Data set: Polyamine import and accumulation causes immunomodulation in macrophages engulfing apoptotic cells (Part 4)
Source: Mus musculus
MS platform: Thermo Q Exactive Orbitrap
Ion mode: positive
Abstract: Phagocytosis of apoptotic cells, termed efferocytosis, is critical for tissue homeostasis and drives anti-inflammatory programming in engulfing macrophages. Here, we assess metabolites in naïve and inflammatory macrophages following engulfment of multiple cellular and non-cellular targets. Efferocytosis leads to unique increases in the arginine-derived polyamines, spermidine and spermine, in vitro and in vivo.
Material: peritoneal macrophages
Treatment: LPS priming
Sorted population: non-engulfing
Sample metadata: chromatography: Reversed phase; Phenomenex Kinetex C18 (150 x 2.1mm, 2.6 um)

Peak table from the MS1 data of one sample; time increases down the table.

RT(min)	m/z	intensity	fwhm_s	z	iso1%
2.95	228.195	7.4e4	7	1	19
2.95	113.065	2.9e4	5	-	-
2.95	450.377	4.0e4	1	-	-
2.96	140.076	6.4e4	9	-	-
2.96	455.333	2.9e4	2	-	-
2.96	114.079	2.4e4	1	-	-
2.97	117.066	7.6e5	2	-	-
2.97	86.037	4.3e4	3	-	-
2.97	192.124	2.0e4	19	-	-
2.97	100.060	2.0e5	5	-	-
2.97	113.067	5.6e4	11	-	-
2.97	99.059	3.1e4	4	-	-
2.97	127.074	2.2e4	3	-	-
2.98	505.408	3.9e4	3	-	-
2.99	550.466	5.9e4	2	1	34
2.99	73.065	2.2e4	4	-	-
3.00	522.435	9.4e5	3	1	32
3.00	132.055	4.4e4	4	-	-
3.00	82.066	4.3e4	6	-	-
3.00	114.079	2.1e4	4	-	-
3.00	68.050	6.5e5	7	-	-
3.00	126.079	5.7e4	7	-	-
3.00	118.069	4.1e4	2	-	-
3.00	73.066	2.6e4	3	-	-
3.00	79.022	2.5e4	10	-	-
3.00	310.309	2.0e4	22	-	-
3.00	273.261	2.0e4	7	-	-
3.01	74.097	5.9e5	4	-	-
3.01	113.067	6.7e4	10	-	-
3.01	77.043	5.0e4	12	-	-
3.01	124.093	5.7e4	2	-	-
3.01	207.087	2.2e4	25	-	-
3.02	608.471	2.9e4	2	-	-
3.03	76.040	7.3e5	3	-	-
3.03	296.294	3.0e4	2	-	-
3.03	124.063	2.1e4	6	-	-
3.03	187.126	2.0e4	20	-	-
3.04	95.061	8.2e5	2	-	-
3.04	74.061	6.9e5	8	-	-
3.04	92.035	8.5e4	2	-	-
3.04	134.045	5.1e4	5	-	-
3.04	530.322	3.4e4	7	-	-
3.04	384.345	3.2e4	2	-	-
3.04	79.042	3.1e4	10	-	-
3.04	136.075	3.0e4	7	-	-
3.04	126.074	2.7e4	12	-	-
3.04	106.050	2.5e4	5	-	-
3.04	197.066	2.4e4	10	-	-
3.04	67.030	2.4e4	10	-	-
3.04	114.078	2.2e4	2	-	-
3.05	117.066	9.8e5	10	-	-
3.05	171.099	1.3e5	94	-	-
3.05	160.096	8.6e4	11	-	-
3.05	272.257	8.6e4	6	-	-
3.05	113.107	6.9e4	8	-	-
3.05	113.075	6.5e4	10	-	-
3.05	86.037	6.2e4	4	-	-
3.05	107.070	3.9e4	7	-	-
3.05	89.035	2.9e4	9	-	-
3.05	68.050	7.5e5	2	-	-
3.05	136.062	4.5e4	16	-	-
3.05	810.595	3.6e4	9	1	54
3.05	179.063	2.1e4	14	-	-
3.06	156.040	7.2e4	8	-	-
3.06	159.066	4.1e4	9	-	-
3.06	112.076	3.3e4	12	-	-
3.06	206.103	3.0e4	17	-	-
3.06	141.053	2.2e4	12	-	-
3.06	179.101	2.1e4	2	-	-
3.06	160.087	2.1e4	11	-	-
3.06	73.077	2.0e4	12	-	-
3.06	169.072	2.0e4	10	-	-
3.07	74.048	3.1e5	11	-	-
3.07	139.070	4.8e4	20	-	-
3.07	131.118	3.0e4	11	-	-
3.07	106.050	2.6e4	4	-	-
3.07	176.081	1.9e4	10	-	-
3.07	95.061	9.4e5	5	-	-
3.07	72.045	8.0e5	12	-	-
3.07	82.053	1.8e5	12	-	-
3.07	132.065	1.0e5	13	-	-
3.07	114.068	5.1e4	7	-	-
3.08	144.102	2.3e4	8	-	-
3.08	633.148	4.5e4	2	1	58
3.08	119.060	4.4e4	8	-	-
3.08	223.063	4.0e4	2	-	-
3.08	371.100	3.8e4	3	-	-
3.08	173.082	2.8e4	9	-	-
3.09	628.193	7.8e5	2	1	57
3.09	152.082	3.2e5	21	1	8
3.09	120.056	2.5e5	28	1	8
3.09	126.066	2.3e5	25	1	5
3.09	218.103	1.1e5	3	-	-
3.09	151.098	8.9e4	13	-	-
3.09	656.224	8.1e4	2	1	48
3.09	140.076	7.9e4	8	-	-
3.09	153.113	7.4e4	18	-	-
3.09	191.092	6.9e4	7	-	-
3.09	168.076	6.7e4	8	-	-
3.09	170.056	5.3e4	6	-	-
3.09	174.112	5.3e4	9	-	-
3.09	147.066	5.0e4	4	-	-
3.09	125.095	4.9e4	6	-	-
3.09	86.037	4.8e4	4	-	-
3.09	180.100	4.7e4	6	-	-
3.09	183.087	4.4e4	14	-	-
3.09	211.082	3.8e4	9	-	-
3.09	188.093	3.5e4	7	-	-
3.09	155.092	3.4e4	13	-	-
3.09	167.129	3.3e4	6	-	-
3.09	155.069	3.0e4	5	-	-
3.09	69.799	3.0e4	2	-	-
3.09	118.065	2.7e4	5	-	-
3.09	164.094	2.7e4	5	-	-
3.09	167.100	2.7e4	15	-	-
3.09	109.064	2.5e4	3	-	-
3.09	149.090	2.4e4	5	-	-
3.09	205.108	2.3e4	28	-	-
3.09	166.080	2.3e4	5	-	-
3.09	130.533	2.3e4	6	-	-
3.09	171.076	2.3e4	11	-	-
3.09	136.082	2.3e4	14	-	-
3.10	122.071	1.2e6	27	-	-
3.10	98.072	1.1e6	13	1	5
3.10	68.050	7.2e5	5	-	-
3.10	112.051	6.7e5	10	-	-
3.10	84.058	5.4e5	9	-	-
3.10	121.064	5.1e5	53	-	-
3.10	161.082	2.8e5	12	-	-
3.10	126.103	2.3e5	28	-	-
3.10	143.081	2.0e5	48	1	7
3.10	142.061	1.9e5	10	-	-
3.10	111.055	1.9e5	20	-	-
3.10	149.082	1.7e5	18	1	8
3.10	141.066	1.7e5	32	-	-
3.10	86.061	1.4e5	13	-	-
3.10	114.066	1.4e5	21	-	-
3.10	212.143	1.3e5	92	-	-
3.10	73.040	1.3e5	7	-	-
3.10	123.067	9.9e4	26	-	-
3.10	177.077	9.2e4	10	-	-
3.10	198.087	8.1e4	2	-	-
3.10	159.112	8.0e4	21	-	-
3.10	220.119	7.7e4	16	-	-
3.10	113.067	6.5e4	8	-	-
3.10	136.050	5.9e4	12	-	-
3.10	109.040	5.7e4	7	-	-
3.10	157.060	5.4e4	6	-	-
3.10	130.061	4.2e4	17	-	-
3.10	155.129	4.2e4	5	-	-
3.10	193.071	4.2e4	6	-	-
3.10	158.056	3.2e4	3	-	-
3.10	139.061	3.1e4	11	-	-
3.10	104.071	3.0e4	9	-	-
3.10	114.079	2.3e4	4	-	-
3.10	110.522	2.3e4	17	-	-
3.10	172.096	2.3e4	5	-	-
3.10	611.165	2.3e4	2	-	-
3.10	119.045	2.0e4	6	-	-
3.10	160.074	1.0e5	23	-	-
3.10	164.082	5.3e4	11	-	-
3.10	181.072	5.1e4	7	-	-
3.10	99.019	4.3e4	6	-	-
3.10	128.045	3.2e4	9	-	-
3.10	113.077	2.5e4	2	-	-
3.10	178.116	2.2e4	12	-	-
3.10	159.083	2.1e4	23	-	-
3.10	811.600	2.0e4	2	-	-
3.11	99.059	3.4e4	4	-	-
3.13	645.463	2.6e4	2	2	55
3.13	83.046	2.0e4	3	-	-
3.14	105.043	1.1e6	1	-	-
3.14	111.020	2.3e4	8	-	-
3.14	97.053	2.0e4	12	-	-
3.14	274.273	2.4e5	7	1	19
3.14	776.230	1.2e5	4	1	65
3.14	623.451	4.3e4	3	2	62
3.15	781.184	3.1e4	4	-	-
3.17	132.056	5.9e4	3	-	-
3.17	601.438	4.1e4	4	2	84
3.17	357.146	2.6e4	6	-	-
3.17	133.076	2.1e4	7	-	-
3.17	101.035	2.3e5	15	-	-
3.17	100.060	2.2e5	6	-	-
3.17	124.082	7.5e4	13	-	-
3.17	113.067	7.1e4	2	-	-
3.17	140.076	5.7e4	5	-	-
3.17	99.059	3.3e4	3	-	-
3.18	579.425	5.8e4	2	2	64
3.18	782.184	2.4e4	4	-	-
3.18	581.901	2.3e4	2	-	-
3.18	110.035	2.0e4	16	-	-
3.18	89.069	1.3e6	6	1	4
3.18	194.117	2.5e4	12	-	-
3.18	200.948	2.1e4	17	-	-
3.19	88.068	8.3e4	9	-	-
3.19	557.412	5.3e4	3	2	50
3.19	559.890	2.8e4	2	-	-
3.20	133.051	2.1e4	3	-	-
3.21	210.977	2.9e4	9	-	-
3.21	95.061	9.3e5	2	-	-
3.21	74.097	5.9e5	5	-	-
3.21	113.067	7.5e4	6	-	-
3.21	113.074	5.7e4	2	-	-
3.21	537.876	2.6e4	3	2	93
3.21	203.933	2.3e4	13	-	-
3.21	111.020	2.1e4	10	-	-
3.22	148.935	4.9e4	7	-	-
3.22	535.399	4.3e4	3	-	-
3.22	65.020	3.7e4	3	-	-
3.22	515.863	2.9e4	2	-	-
3.22	153.102	2.8e4	3	-	-
3.22	412.188	2.5e4	8	-	-
3.22	168.125	2.1e4	9	-	-
3.22	85.077	8.2e5	8	-	-
3.22	112.051	6.7e5	8	-	-
3.22	136.087	4.0e5	23	1	9
3.22	69.046	2.9e5	40	-	-
3.22	96.069	2.0e5	7	-	-
3.22	108.056	1.7e5	14	-	-
3.22	129.066	1.6e5	15	-	-
3.22	140.045	1.6e5	9	-	-
3.22	92.035	1.0e5	2	-	-
3.22	150.066	9.5e4	27	-	-
3.22	117.030	7.9e4	6	-	-
3.22	172.071	6.6e4	15	-	-
3.22	140.076	6.0e4	9	-	-
3.22	153.077	4.7e4	2	-	-
3.22	132.056	4.4e4	2	-	-
3.22	139.098	4.4e4	16	-	-
3.22	66.035	4.1e4	5	-	-
3.22	294.938	3.2e4	8	-	-
3.22	75.032	2.7e4	5	-	-
3.22	130.097	2.6e4	5	-	-
3.22	125.058	2.6e4	7	-	-
3.22	179.129	2.1e4	2	-	-
3.22	97.052	2.0e4	2	-	-
3.23	124.051	8.8e5	11	1	5
3.23	110.072	5.5e5	49	-	-
3.23	156.040	6.9e4	15	-	-
3.23	123.075	6.6e4	6	-	-
3.23	178.084	5.7e4	4	-	-
3.23	180.076	5.6e4	5	-	-
3.23	139.050	5.0e4	3	-	-
3.23	128.082	4.9e4	38	-	-
3.23	162.090	4.8e4	5	-	-
3.23	134.045	4.7e4	2	-	-
3.23	163.061	3.4e4	3	-	-
3.23	119.045	2.1e4	6	-	-
3.24	371.161	8.7e4	7	1	19
3.24	513.386	4.3e4	3	2	61
3.24	429.120	3.1e4	7	-	-
3.24	491.373	3.4e4	3	-	-
3.24	144.085	2.4e4	2	-	-
3.25	106.001	3.9e4	15	-	-
3.25	274.880	4.1e4	12	-	-
3.26	158.964	1.5e5	17	-	-
3.26	140.903	5.4e4	17	-	-
3.27	90.977	3.1e5	17	-	-
3.27	107.967	3.2e4	13	-	-
3.27	162.907	2.5e4	11	-	-
3.27	216.922	1.6e5	17	-	-
3.27	230.247	3.8e4	6	-	-
3.27	284.294	3.7e4	4	-	-
3.27	611.183	3.4e4	6	-	-
3.27	130.097	2.9e4	4	-	-
3.27	286.906	2.1e4	8	-	-
3.28	284.909	3.9e4	10	-	-
3.28	82.053	2.0e5	9	-	-
3.28	114.103	2.9e4	10	-	-
3.29	100.059	9.1e4	2	-	-
3.29	119.061	7.8e4	2	-	-
3.29	121.076	6.2e4	2	-	-
3.29	146.071	5.8e4	2	-	-
3.29	162.066	4.5e4	2	-	-
3.30	100.060	2.0e5	1	-	-
3.30	310.309	1.1e5	3	-	-
3.30	610.182	5.9e4	9	-	-
3.30	208.890	4.4e4	11	-	-
3.30	254.823	3.1e4	10	-	-
3.30	200.859	2.4e4	10	-	-
3.30	190.920	2.2e4	7	-	-
3.30	352.896	2.1e4	10	-	-
3.30	74.097	6.2e5	5	-	-
3.30	226.951	1.1e5	16	-	-
3.30	218.919	5.2e4	10	-	-
3.30	185.114	3.0e4	20	-	-
3.30	316.775	3.0e4	2	-	-
3.30	142.134	2.0e4	4	-	-
3.32	74.061	6.7e5	4	-	-
3.32	90.055	3.7e5	12	-	-
3.32	115.087	1.6e5	6	-	-
3.32	114.079	2.3e4	4	-	-
3.33	82.049	7.9e5	11	-	-
3.33	68.050	7.1e5	4	-	-
3.33	83.059	3.8e5	7	-	-
3.33	144.065	7.5e4	25	-	-
3.33	73.049	3.1e4	8	-	-
3.33	156.113	2.4e4	8	-	-
3.33	130.097	2.4e4	2	-	-
3.33	144.113	2.3e4	12	-	-
3.33	612.180	2.1e4	13	-	-
3.33	126.094	2.0e4	10	-	-
3.33	220.082	2.0e4	5	-	-
3.34	851.247	2.8e4	6	-	-
3.34	83.062	7.2e5	1	-	-
3.34	196.865	7.5e4	16	-	-
3.34	314.778	2.9e4	14	-	-
3.34	385.177	2.8e4	4	-	-
3.34	276.877	2.6e4	12	-	-
3.34	312.781	2.2e4	2	-	-
3.35	134.071	1.7e5	3	-	-
3.35	137.071	7.2e4	1	-	-
3.35	93.045	6.2e4	4	-	-
3.35	159.066	6.1e4	1	-	-
3.35	108.068	4.8e4	9	-	-
3.35	121.076	4.6e4	1	-	-
3.35	142.097	4.5e4	14	-	-
3.35	165.089	4.5e4	11	-	-
3.35	67.030	3.5e4	3	-	-
3.35	130.097	3.4e4	5	-	-
3.35	122.059	3.4e4	8	-	-
3.35	126.030	2.6e4	10	-	-
3.35	126.055	2.1e4	5	-	-
3.35	140.077	6.7e4	6	-	-
3.35	140.076	5.8e4	5	-	-
3.35	596.498	3.5e4	3	-	-
3.36	119.045	2.0e4	6	-	-
3.37	594.492	5.0e5	3	1	35
3.37	336.325	3.3e4	2	-	-
3.37	168.125	3.0e4	6	-	-
3.37	112.095	2.5e4	7	-	-
3.37	147.983	2.5e4	9	-	-
3.37	622.523	2.4e4	3	-	-
3.37	109.064	2.4e4	7	-	-
3.37	258.817	2.4e4	5	-	-
3.37	110.084	2.4e4	6	-	-
3.37	140.071	2.1e4	8	-	-
3.38	95.061	1.0e6	7	-	-
3.38	123.079	9.2e5	25	-	-
3.38	68.050	8.5e5	1	-	-
3.38	138.066	8.2e5	53	-	-
3.38	74.061	6.0e5	4	1	2
3.38	96.056	5.1e5	15	-	-
3.38	74.048	3.2e5	14	-	-
3.38	94.053	2.8e5	15	-	-
3.38	82.053	2.7e5	4	-	-
3.38	128.058	1.9e5	12	-	-
3.38	112.063	1.8e5	6	-	-
3.38	128.118	1.3e5	14	-	-
3.38	127.050	1.3e5	29	-	-
3.38	98.048	1.2e5	15	-	-
3.38	202.108	1.1e5	32	-	-
3.38	97.064	1.1e5	8	-	-
3.38	116.058	1.0e5	8	-	-
3.38	133.061	1.0e5	15	-	-
3.38	176.105	7.9e4	25	-	-
3.38	599.447	6.8e4	3	1	48
3.38	86.037	6.2e4	6	-	-
3.38	101.047	5.9e4	3	-	-
3.38	126.079	5.6e4	6	-	-
3.38	182.092	4.1e4	22	-	-
3.38	142.086	3.8e4	7	-	-
3.38	114.079	3.1e4	4	-	-
3.38	106.050	2.8e4	9	-	-
3.38	73.066	2.5e4	2	-	-
3.38	178.133	2.1e4	4	-	-
3.38	113.077	3.1e4	6	-	-
3.40	182.985	1.2e5	1	-	-
3.40	65.020	3.8e4	5	-	-
3.40	106.040	3.0e4	5	-	-
3.40	179.933	2.8e4	3	-	-
3.40	224.011	2.4e4	1	-	-
3.40	181.930	2.2e4	4	-	-
3.41	256.820	4.8e4	3	-	-
3.41	132.003	7.4e4	3	-	-
3.41	206.893	7.2e4	15	-	-
3.41	123.972	5.3e4	7	-	-
3.41	199.990	5.2e4	3	-	-
3.41	103.956	3.1e4	5	-	-
3.42	154.097	2.4e5	21	-	-
3.42	121.974	1.7e5	4	-	-
3.42	106.046	1.0e5	3	-	-
3.42	198.862	7.3e4	16	-	-
3.42	153.113	6.7e4	11	-	-
3.42	122.067	4.1e4	7	-	-
3.42	198.106	3.2e4	27	-	-
3.42	130.097	2.9e4	4	-	-
3.42	124.076	2.6e4	2	-	-
3.42	125.090	7.8e5	18	-	-
3.42	74.097	7.1e5	4	-	-
3.42	124.092	9.1e4	36	-	-
3.42	138.906	8.3e4	16	-	-
3.42	86.037	5.2e4	2	-	-
3.42	102.128	2.4e4	6	-	-
3.42	96.922	2.2e4	13	-	-
3.42	203.933	2.2e4	3	-	-
3.42	789.615	2.0e4	2	-	-
3.43	167.092	1.5e5	36	-	-
3.43	138.085	4.0e4	32	-	-
